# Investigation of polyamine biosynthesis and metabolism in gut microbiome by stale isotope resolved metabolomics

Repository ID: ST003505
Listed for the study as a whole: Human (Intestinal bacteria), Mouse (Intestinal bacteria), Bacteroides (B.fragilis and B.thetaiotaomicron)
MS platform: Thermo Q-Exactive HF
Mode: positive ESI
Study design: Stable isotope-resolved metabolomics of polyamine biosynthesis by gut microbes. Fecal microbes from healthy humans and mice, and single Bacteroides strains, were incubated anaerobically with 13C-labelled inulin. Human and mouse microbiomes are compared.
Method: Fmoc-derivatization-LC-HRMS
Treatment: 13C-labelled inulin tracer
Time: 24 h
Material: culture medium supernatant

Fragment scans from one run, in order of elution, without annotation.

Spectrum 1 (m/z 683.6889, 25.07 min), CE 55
m/z 189.1447; 100 | 310.2290; 88 | 464.1604; 82 | 575.1072; 79 | 584.9774; 85 | 645.2718; 81

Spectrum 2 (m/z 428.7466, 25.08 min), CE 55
m/z 52.9569; 74 | 67.9041; 88 | 80.0731; 90 | 91.9961; 78 | 97.9085; 72 | 141.0379; 78 | 263.1326; 93 | 418.1868; 100

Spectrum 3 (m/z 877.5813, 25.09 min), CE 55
m/z 65.7797; 97 | 70.4497; 85 | 107.6920; 100 | 158.4953; 100

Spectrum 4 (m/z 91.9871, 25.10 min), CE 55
m/z 60.1871; 86 | 81.1834; 100

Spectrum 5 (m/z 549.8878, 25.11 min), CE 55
m/z 169.1155; 100 | 210.1741; 89 | 216.9762; 89 | 395.1531; 84

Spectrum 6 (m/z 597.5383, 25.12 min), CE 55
m/z 67.3918; 100 | 76.5463; 84 | 123.3007; 85 | 164.6752; 84 | 168.6977; 100 | 193.7696; 90 | 464.7094; 90

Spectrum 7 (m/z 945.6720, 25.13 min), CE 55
m/z 78.9818; 80 | 374.9833; 98 | 418.3934; 100 | 569.4598; 88 | 874.3381; 93

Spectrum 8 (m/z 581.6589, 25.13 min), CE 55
m/z 55.7397; 70 | 61.2957; 70 | 75.1645; 72 | 85.4481; 73 | 89.3585; 84 | 114.7531; 91 | 123.2476; 87 | 194.3647; 100 | 323.6156; 82 | 568.5455; 90

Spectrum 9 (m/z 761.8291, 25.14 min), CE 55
m/z 76.9005; 90 | 219.2126; 98 | 370.9681; 100 | 402.2661; 92

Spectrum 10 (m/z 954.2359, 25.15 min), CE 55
m/z 90.0532; 85 | 127.8950; 83 | 243.2224; 88 | 243.8313; 88 | 326.1513; 94 | 353.3839; 86 | 362.1778; 100 | 374.9231; 79 | 865.9631; 91

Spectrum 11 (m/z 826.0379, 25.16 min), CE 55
m/z 160.1797; 91 | 238.1795; 78 | 624.1619; 88 | 717.5451; 100

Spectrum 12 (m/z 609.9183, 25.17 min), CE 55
m/z 50.7285; 67 | 61.2686; 68 | 87.5025; 79 | 115.6019; 77 | 199.6190; 83 | 203.5214; 83 | 212.1268; 90 | 554.5906; 100

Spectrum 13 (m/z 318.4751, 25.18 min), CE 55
m/z 61.0942; 70 | 68.7991; 88 | 97.4432; 100 | 194.6981; 90 | 201.0711; 91

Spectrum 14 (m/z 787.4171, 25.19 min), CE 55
m/z 76.9341; 95 | 99.0657; 99 | 147.0084; 100 | 603.8340; 99

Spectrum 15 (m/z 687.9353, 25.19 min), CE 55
m/z 96.0427; 84 | 107.8764; 90 | 158.1040; 86 | 430.2704; 90 | 611.8029; 100

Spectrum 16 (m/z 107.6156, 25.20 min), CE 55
m/z 69.9048; 100 | 92.1412; 86 | 94.7287; 88

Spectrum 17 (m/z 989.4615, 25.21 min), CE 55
m/z 71.7439; 75 | 90.2913; 73 | 102.4187; 79 | 166.7640; 100 | 174.6912; 78 | 202.3732; 73 | 216.2866; 74 | 223.2166; 81 | 248.3481; 83 | 259.2652; 76

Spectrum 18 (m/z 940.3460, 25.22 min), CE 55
m/z 98.1305; 83 | 104.1106; 81 | 307.7652; 84 | 311.0865; 100 | 340.0380; 79 | 528.6851; 81 | 656.8358; 89

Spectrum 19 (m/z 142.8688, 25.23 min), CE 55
m/z 52.8469; 69 | 57.1560; 80 | 59.0366; 81 | 75.6396; 89 | 95.1260; 89 | 97.5865; 100 | 105.4093; 99 | 119.2119; 95 | 131.4888; 99

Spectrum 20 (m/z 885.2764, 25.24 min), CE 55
m/z 68.4117; 100 | 91.9852; 85 | 582.8881; 97

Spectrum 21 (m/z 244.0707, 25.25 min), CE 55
m/z 66.9179; 77 | 70.0514; 74 | 104.0212; 100 | 194.1421; 94

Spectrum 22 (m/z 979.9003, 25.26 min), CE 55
m/z 73.8291; 69 | 83.1888; 72 | 90.4142; 71 | 113.3199; 70 | 134.2413; 77 | 584.1386; 100 | 867.5910; 87

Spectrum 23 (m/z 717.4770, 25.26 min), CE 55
m/z 51.2914; 76 | 58.1942; 74 | 92.7345; 75 | 126.4137; 77 | 183.3300; 73 | 184.6843; 80 | 271.4860; 78 | 387.7346; 76 | 595.7435; 100 | 628.0394; 90

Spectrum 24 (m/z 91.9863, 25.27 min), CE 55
m/z 53.4120; 82 | 83.1107; 100

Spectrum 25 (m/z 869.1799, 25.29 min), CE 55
m/z 105.1084; 88 | 165.8237; 71 | 189.9770; 77 | 362.2688; 79 | 454.9841; 77 | 499.1650; 83 | 566.2405; 100

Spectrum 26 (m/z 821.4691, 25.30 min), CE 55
m/z 98.0254; 79 | 288.2526; 100 | 330.2314; 95 | 493.3851; 97

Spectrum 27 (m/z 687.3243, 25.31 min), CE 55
m/z 50.2779; 83 | 51.6472; 85 | 52.3686; 81 | 65.4468; 70 | 76.2772; 88 | 103.8160; 90 | 105.2404; 78 | 107.3858; 86 | 113.8872; 85 | 500.0771; 100

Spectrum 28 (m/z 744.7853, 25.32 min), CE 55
m/z 60.0586; 87 | 123.1669; 82 | 600.1474; 100 | 657.4277; 87

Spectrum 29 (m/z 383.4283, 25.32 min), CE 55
m/z 74.0382; 75 | 91.9847; 85 | 202.2526; 74 | 209.0780; 92 | 327.9464; 100

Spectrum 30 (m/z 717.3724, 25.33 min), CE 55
m/z 66.9715; 88 | 76.5786; 88 | 157.0778; 100 | 404.9356; 96

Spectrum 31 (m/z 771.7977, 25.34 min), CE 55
m/z 103.8475; 78 | 233.9106; 81 | 331.1054; 83 | 645.8201; 100

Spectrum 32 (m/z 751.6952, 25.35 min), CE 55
m/z 68.8059; 76 | 79.5909; 85 | 83.5178; 68 | 89.2254; 100 | 139.2127; 85 | 162.1200; 86 | 223.5061; 99 | 563.1426; 97 | 589.8517; 88

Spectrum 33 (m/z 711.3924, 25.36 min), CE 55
m/z 63.9595; 61 | 213.2050; 94 | 279.1325; 90 | 571.4117; 100 | 637.6270; 95

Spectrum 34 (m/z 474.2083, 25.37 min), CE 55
m/z 50.9278; 66 | 63.0315; 71 | 79.0999; 76 | 87.9042; 77 | 123.9227; 80 | 137.9276; 67 | 192.1405; 86 | 385.6890; 100

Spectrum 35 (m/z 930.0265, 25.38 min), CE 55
m/z 128.1537; 79 | 741.9954; 92 | 771.4578; 94 | 802.4006; 88 | 850.6701; 100

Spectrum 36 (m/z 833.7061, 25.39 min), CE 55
m/z 99.1269; 90 | 156.8813; 96 | 272.9726; 95 | 379.6808; 97 | 486.8362; 98 | 514.0223; 100 | 627.7154; 94

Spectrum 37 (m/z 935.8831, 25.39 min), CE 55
m/z 173.8945; 63 | 192.1498; 67 | 199.0495; 68 | 231.9755; 66 | 336.8301; 100 | 355.6568; 79 | 432.0627; 75 | 457.1901; 73 | 588.4572; 84

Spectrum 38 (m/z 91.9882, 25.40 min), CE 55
m/z 52.0594; 88 | 59.9632; 100 | 60.6474; 85 | 82.1440; 98

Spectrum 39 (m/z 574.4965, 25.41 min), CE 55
m/z 53.9645; 78 | 54.8374; 92 | 69.1347; 89 | 71.4226; 95 | 75.6901; 90 | 92.6288; 88 | 97.6553; 87 | 110.6349; 87 | 338.7343; 96 | 364.1990; 100

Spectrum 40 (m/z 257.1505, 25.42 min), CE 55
m/z 55.1151; 69 | 59.7144; 88 | 79.0626; 95 | 119.2038; 100 | 226.8434; 95 | 235.0924; 86

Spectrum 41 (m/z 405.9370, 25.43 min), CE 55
m/z 59.0073; 70 | 61.2002; 70 | 85.7923; 74 | 123.4031; 78 | 128.3152; 81 | 225.5471; 100

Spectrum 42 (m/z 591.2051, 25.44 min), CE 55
m/z 63.1903; 72 | 77.2710; 76 | 84.4171; 96 | 87.6686; 100 | 110.2859; 76 | 117.3455; 81 | 192.5994; 85 | 240.6481; 87 | 328.2208; 83 | 388.6489; 96

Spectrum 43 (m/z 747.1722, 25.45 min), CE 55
m/z 89.3943; 96 | 107.4737; 99 | 109.8316; 97 | 154.5285; 100 | 159.3027; 95 | 195.5880; 91

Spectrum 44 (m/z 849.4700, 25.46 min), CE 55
m/z 105.0826; 70 | 240.0694; 70 | 461.0545; 100 | 597.9041; 78

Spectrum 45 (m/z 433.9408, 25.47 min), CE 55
m/z 54.0353; 58 | 118.0354; 75 | 159.8775; 90 | 197.0124; 87 | 261.1089; 100 | 294.3317; 82 | 386.8599; 82

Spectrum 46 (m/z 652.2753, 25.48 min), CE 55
m/z 77.3465; 75 | 127.5894; 81 | 267.1222; 93 | 299.8495; 100 | 312.9174; 96

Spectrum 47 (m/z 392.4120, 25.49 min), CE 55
m/z 57.8482; 75 | 57.8559; 73 | 96.3083; 77 | 98.5036; 81 | 117.7310; 76 | 218.0711; 100 | 225.5604; 76 | 226.9644; 75 | 250.3708; 79 | 383.6249; 71

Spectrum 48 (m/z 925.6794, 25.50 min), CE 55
m/z 189.9823; 77 | 389.1424; 86 | 463.8659; 78 | 620.5419; 100

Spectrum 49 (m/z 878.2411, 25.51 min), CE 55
m/z 70.0665; 76 | 72.0517; 95 | 179.1118; 86 | 232.1532; 85 | 520.5568; 97 | 764.1359; 100 | 785.4061; 93 | 827.6008; 93

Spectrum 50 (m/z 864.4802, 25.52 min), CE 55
m/z 72.0939; 77 | 91.9886; 67 | 93.9215; 66 | 101.9223; 85 | 290.0260; 72 | 350.8925; 88 | 493.6985; 84 | 511.5530; 81 | 793.7650; 100

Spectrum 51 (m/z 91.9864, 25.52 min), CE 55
m/z 55.9033; 94 | 64.0309; 100

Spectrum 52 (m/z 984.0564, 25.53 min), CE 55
m/z 130.8995; 100 | 268.0820; 90 | 533.2778; 97 | 597.5919; 80

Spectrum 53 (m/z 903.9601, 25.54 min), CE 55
m/z 71.8728; 82 | 79.5287; 78 | 89.0543; 93 | 144.1653; 83 | 176.3075; 80 | 624.9864; 100

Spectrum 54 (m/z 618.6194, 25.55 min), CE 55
m/z 55.8929; 59 | 55.9203; 58 | 58.9782; 69 | 88.0886; 71 | 178.0735; 100 | 351.8384; 81 | 357.3672; 77 | 375.1879; 72 | 380.0922; 78 | 554.7344; 80

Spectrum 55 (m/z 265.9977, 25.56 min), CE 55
m/z 68.8151; 78 | 161.3396; 85 | 166.4126; 84 | 180.0292; 92 | 240.1068; 100

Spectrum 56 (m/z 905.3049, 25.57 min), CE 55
m/z 62.9374; 74 | 223.2804; 84 | 355.8708; 92 | 451.4106; 100

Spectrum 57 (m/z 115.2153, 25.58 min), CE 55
m/z 54.5503; 84 | 57.2337; 96 | 63.9835; 88 | 89.1354; 91 | 93.1850; 92 | 113.5527; 100

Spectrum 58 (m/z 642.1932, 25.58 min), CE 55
m/z 51.6615; 74 | 53.2351; 61 | 80.6133; 71 | 123.4314; 79 | 162.3772; 97 | 228.6669; 83 | 239.8049; 75 | 497.0204; 100

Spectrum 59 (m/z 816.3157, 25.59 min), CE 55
m/z 72.9862; 62 | 458.1624; 87 | 490.5374; 81 | 597.2775; 95 | 687.2600; 86 | 707.2690; 100

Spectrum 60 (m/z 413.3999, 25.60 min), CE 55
m/z 76.8816; 71 | 116.8669; 80 | 128.9573; 100 | 269.1586; 78

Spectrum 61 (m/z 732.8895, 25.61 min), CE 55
m/z 79.9178; 99 | 96.0926; 79 | 114.9349; 93 | 210.8001; 84 | 266.9780; 89 | 300.1110; 83 | 386.2277; 95 | 463.5460; 100 | 659.9261; 98

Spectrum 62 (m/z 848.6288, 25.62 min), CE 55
m/z 59.9794; 60 | 65.2279; 76 | 81.1043; 94 | 87.0084; 75 | 89.3425; 63 | 253.6128; 100 | 283.5829; 76

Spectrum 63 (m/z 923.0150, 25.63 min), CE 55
m/z 67.8796; 78 | 99.0993; 73 | 103.8917; 88 | 117.9376; 95 | 346.6866; 80 | 764.8774; 100

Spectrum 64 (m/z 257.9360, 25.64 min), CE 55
m/z 54.0779; 70 | 62.5201; 69 | 66.5301; 94 | 93.1106; 86 | 150.7952; 81 | 236.6986; 100

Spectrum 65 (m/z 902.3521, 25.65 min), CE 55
m/z 63.0690; 74 | 161.8164; 85 | 218.7819; 84 | 388.7092; 89 | 520.4413; 100 | 607.0717; 96

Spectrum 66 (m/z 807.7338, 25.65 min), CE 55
m/z 87.9523; 92 | 91.9877; 91 | 227.2181; 87 | 389.9467; 100

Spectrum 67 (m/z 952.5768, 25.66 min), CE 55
m/z 71.4117; 81 | 112.7711; 85 | 138.6479; 100 | 139.1536; 84 | 317.7720; 83

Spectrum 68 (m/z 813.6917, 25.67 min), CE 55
m/z 62.9460; 78 | 104.9588; 95 | 116.1322; 90 | 150.9274; 99 | 338.1171; 100

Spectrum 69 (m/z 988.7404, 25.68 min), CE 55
m/z 84.1893; 71 | 95.5802; 91 | 111.6185; 78 | 165.6676; 79 | 342.9351; 92 | 346.6614; 100

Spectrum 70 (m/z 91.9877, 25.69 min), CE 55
m/z 53.2671; 73 | 66.4361; 85 | 67.6719; 80 | 68.9063; 89 | 75.6848; 100

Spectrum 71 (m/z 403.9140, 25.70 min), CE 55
m/z 59.9008; 70 | 86.1195; 81 | 88.0267; 84 | 103.9836; 84 | 134.9117; 100 | 214.1674; 86 | 246.8320; 78 | 273.1147; 89

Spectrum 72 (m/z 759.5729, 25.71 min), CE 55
m/z 55.2155; 85 | 66.8972; 79 | 74.5614; 83 | 86.3817; 75 | 102.6956; 80 | 121.7069; 88 | 169.3403; 90 | 232.3521; 100 | 280.9767; 95 | 713.7772; 97

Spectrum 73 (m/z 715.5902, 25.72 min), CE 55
m/z 73.0204; 88 | 118.1241; 90 | 339.7173; 100 | 527.0630; 87

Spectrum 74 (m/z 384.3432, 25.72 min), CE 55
m/z 50.0843; 100 | 54.9418; 81 | 101.1676; 94 | 167.8778; 89

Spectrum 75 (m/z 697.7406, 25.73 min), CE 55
m/z 55.9129; 100 | 66.9387; 70 | 134.9677; 78 | 142.1789; 93 | 164.0240; 92 | 217.8424; 91 | 292.3405; 91

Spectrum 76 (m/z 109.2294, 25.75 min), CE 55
m/z 53.1133; 78 | 68.5237; 100 | 81.3737; 92

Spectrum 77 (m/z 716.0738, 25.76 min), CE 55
m/z 51.8328; 78 | 58.7789; 76 | 64.0405; 73 | 69.1198; 73 | 83.8510; 76 | 108.5064; 84 | 124.9709; 92 | 150.6512; 82 | 268.1075; 92 | 362.4772; 100

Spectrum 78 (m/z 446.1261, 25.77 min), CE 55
m/z 56.9128; 94 | 103.1381; 81 | 198.8909; 88 | 375.2468; 100

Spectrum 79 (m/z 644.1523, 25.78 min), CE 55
m/z 61.2511; 79 | 81.4309; 76 | 87.3886; 76 | 153.5132; 73 | 276.3043; 83 | 602.7028; 100

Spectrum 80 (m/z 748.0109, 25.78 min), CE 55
m/z 56.2753; 70 | 59.3124; 75 | 63.0007; 83 | 78.8069; 89 | 100.1783; 79 | 100.5023; 81 | 131.6454; 83 | 442.5035; 100

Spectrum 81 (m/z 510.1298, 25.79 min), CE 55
m/z 56.3129; 96 | 63.6936; 77 | 69.2128; 93 | 103.4869; 87 | 298.5238; 100 | 371.5173; 99

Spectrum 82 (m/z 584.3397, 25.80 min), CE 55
m/z 58.4782; 72 | 63.1438; 84 | 65.7619; 87 | 108.3660; 91 | 136.4640; 93 | 209.3481; 87 | 315.8064; 100 | 316.8295; 91

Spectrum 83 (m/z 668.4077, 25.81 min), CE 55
m/z 51.7906; 76 | 54.5963; 78 | 62.1017; 77 | 110.5370; 77 | 135.4606; 92 | 169.0471; 100 | 185.9954; 76 | 234.7128; 96 | 261.3779; 78 | 521.0336; 89

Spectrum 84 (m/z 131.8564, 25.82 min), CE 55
m/z 51.8654; 70 | 52.8740; 74 | 55.6570; 75 | 59.6411; 97 | 82.1653; 100 | 84.9988; 83 | 93.2748; 87

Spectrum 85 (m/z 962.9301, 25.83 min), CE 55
m/z 197.2495; 100 | 212.9904; 83 | 276.1232; 80 | 311.1403; 70 | 536.6912; 97 | 640.7426; 83

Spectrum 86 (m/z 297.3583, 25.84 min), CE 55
m/z 52.9448; 65 | 60.0754; 75 | 100.1249; 74 | 103.0321; 83 | 128.1083; 100 | 143.9455; 88

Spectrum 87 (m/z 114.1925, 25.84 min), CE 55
m/z 63.6968; 91 | 64.5280; 100

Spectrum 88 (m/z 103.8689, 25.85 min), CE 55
m/z 63.8809; 96 | 68.2282; 100 | 78.1830; 95 | 89.7952; 97

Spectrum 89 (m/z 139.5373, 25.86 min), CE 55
m/z 54.4293; 79 | 54.7019; 84 | 56.0892; 81 | 75.2890; 98 | 86.1278; 100

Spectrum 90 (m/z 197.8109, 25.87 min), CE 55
m/z 54.3593; 75 | 56.7448; 85 | 56.8654; 78 | 59.2858; 85 | 63.7206; 82 | 71.4151; 87 | 82.4831; 96 | 118.8200; 88 | 121.8716; 100 | 163.7157; 91

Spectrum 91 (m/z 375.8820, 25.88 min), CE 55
m/z 64.1364; 69 | 96.8721; 74 | 100.1061; 72 | 104.3903; 71 | 120.7683; 89 | 178.6487; 68 | 264.4861; 100 | 349.8669; 81

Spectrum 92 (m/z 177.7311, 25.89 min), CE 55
m/z 61.9958; 86 | 79.1910; 92 | 91.8233; 83 | 125.0937; 100 | 154.2791; 98 | 158.2109; 90

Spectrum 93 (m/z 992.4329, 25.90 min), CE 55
m/z 75.9758; 72 | 261.1827; 88 | 279.9438; 76 | 422.0552; 100 | 639.8025; 87 | 688.1059; 98 | 756.1627; 100 | 907.4764; 83

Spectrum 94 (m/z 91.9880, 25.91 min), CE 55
m/z 52.7763; 100 | 52.8179; 70 | 59.9566; 70

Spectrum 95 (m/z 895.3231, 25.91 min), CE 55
m/z 67.9544; 71 | 68.1936; 80 | 77.1133; 97 | 87.6801; 100 | 88.5482; 76 | 126.2727; 79 | 131.5526; 82 | 209.3957; 88 | 241.0926; 78 | 417.4275; 81

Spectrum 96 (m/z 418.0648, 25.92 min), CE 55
m/z 50.5643; 63 | 80.1293; 76 | 91.1929; 80 | 119.5681; 85 | 119.7107; 88 | 131.0509; 100 | 163.7116; 87 | 171.6973; 88 | 327.4501; 91

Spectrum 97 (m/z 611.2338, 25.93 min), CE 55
m/z 100.9182; 63 | 414.3413; 100 | 442.4618; 69 | 463.1171; 71

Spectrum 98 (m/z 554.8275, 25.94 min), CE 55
m/z 74.9086; 83 | 75.9902; 91 | 340.9266; 91 | 351.2556; 96 | 380.4500; 100 | 396.7727; 84

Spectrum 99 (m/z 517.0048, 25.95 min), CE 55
m/z 54.0025; 85 | 69.0948; 96 | 85.0762; 76 | 276.2516; 99 | 281.0079; 100

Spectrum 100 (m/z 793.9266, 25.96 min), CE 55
m/z 72.9206; 97 | 88.0094; 91 | 327.0180; 100 | 615.2330; 98

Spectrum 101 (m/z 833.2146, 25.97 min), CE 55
m/z 64.0048; 76 | 132.9399; 90 | 213.8867; 100 | 238.9550; 86 | 396.7747; 88

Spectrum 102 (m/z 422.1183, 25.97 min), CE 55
m/z 53.0737; 76 | 72.3055; 100 | 80.6756; 85 | 93.7619; 92 | 123.6854; 91 | 150.4334; 85 | 164.7815; 97 | 170.7722; 95 | 347.9935; 97

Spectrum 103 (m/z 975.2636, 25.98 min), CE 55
m/z 193.8591; 80 | 194.8612; 77 | 376.3211; 93 | 663.1566; 100

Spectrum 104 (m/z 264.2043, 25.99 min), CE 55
m/z 72.0594; 72 | 75.0382; 84 | 77.8777; 79 | 100.9101; 100 | 241.8405; 88

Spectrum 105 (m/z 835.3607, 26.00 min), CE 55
m/z 94.9616; 97 | 98.9670; 86 | 259.0989; 100 | 429.6511; 90 | 457.2457; 75 | 527.8644; 79 | 528.1335; 83

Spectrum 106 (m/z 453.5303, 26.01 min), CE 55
m/z 55.4877; 100 | 63.3315; 75 | 87.3268; 74 | 89.1285; 98 | 94.1334; 71 | 95.9781; 91 | 128.7955; 76 | 181.2225; 89 | 231.9736; 96 | 249.3762; 83

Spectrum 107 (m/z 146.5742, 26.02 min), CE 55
m/z 51.9671; 79 | 62.6787; 80 | 68.4689; 88 | 69.2852; 100 | 109.9126; 92

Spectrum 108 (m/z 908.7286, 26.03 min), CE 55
m/z 99.0262; 92 | 183.1623; 92 | 225.8773; 100 | 303.9185; 80 | 307.7788; 97 | 362.8291; 84

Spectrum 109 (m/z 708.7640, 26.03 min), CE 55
m/z 73.4059; 75 | 76.3227; 74 | 77.3002; 75 | 78.9772; 76 | 101.2851; 85 | 156.2274; 87 | 203.5821; 75 | 284.4687; 96 | 331.4634; 100 | 448.5605; 87

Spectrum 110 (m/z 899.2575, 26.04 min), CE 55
m/z 74.9264; 65 | 91.0392; 69 | 94.9802; 65 | 96.9943; 62 | 308.0620; 82 | 716.5447; 100

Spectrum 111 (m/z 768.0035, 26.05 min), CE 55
m/z 83.8853; 72 | 161.0284; 76 | 592.0674; 100 | 679.5184; 80

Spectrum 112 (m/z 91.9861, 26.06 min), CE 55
m/z 50.2463; 84 | 68.2147; 97 | 75.7251; 100 | 79.3131; 91 | 87.6247; 87

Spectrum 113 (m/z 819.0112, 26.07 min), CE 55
m/z 101.9095; 74 | 308.8471; 81 | 519.6702; 100 | 587.6954; 87 | 643.0381; 92 | 662.6674; 84

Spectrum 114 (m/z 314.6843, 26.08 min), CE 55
m/z 52.7381; 96 | 53.8287; 77 | 61.5130; 82 | 66.2137; 82 | 73.1349; 87 | 79.8571; 94 | 111.2095; 100 | 117.1631; 99

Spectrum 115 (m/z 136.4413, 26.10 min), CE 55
m/z 57.3491; 99 | 70.5340; 87 | 75.3771; 100 | 126.8665; 89

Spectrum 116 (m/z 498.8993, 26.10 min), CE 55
m/z 88.1515; 97 | 263.9212; 92 | 367.6172; 100

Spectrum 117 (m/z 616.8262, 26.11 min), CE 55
m/z 133.0026; 91 | 229.2617; 100 | 314.7639; 96 | 340.0562; 92 | 357.1124; 98

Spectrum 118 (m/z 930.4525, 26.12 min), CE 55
m/z 75.9244; 69 | 187.9016; 83 | 216.9107; 71 | 229.7718; 73 | 555.4543; 78 | 633.5984; 100
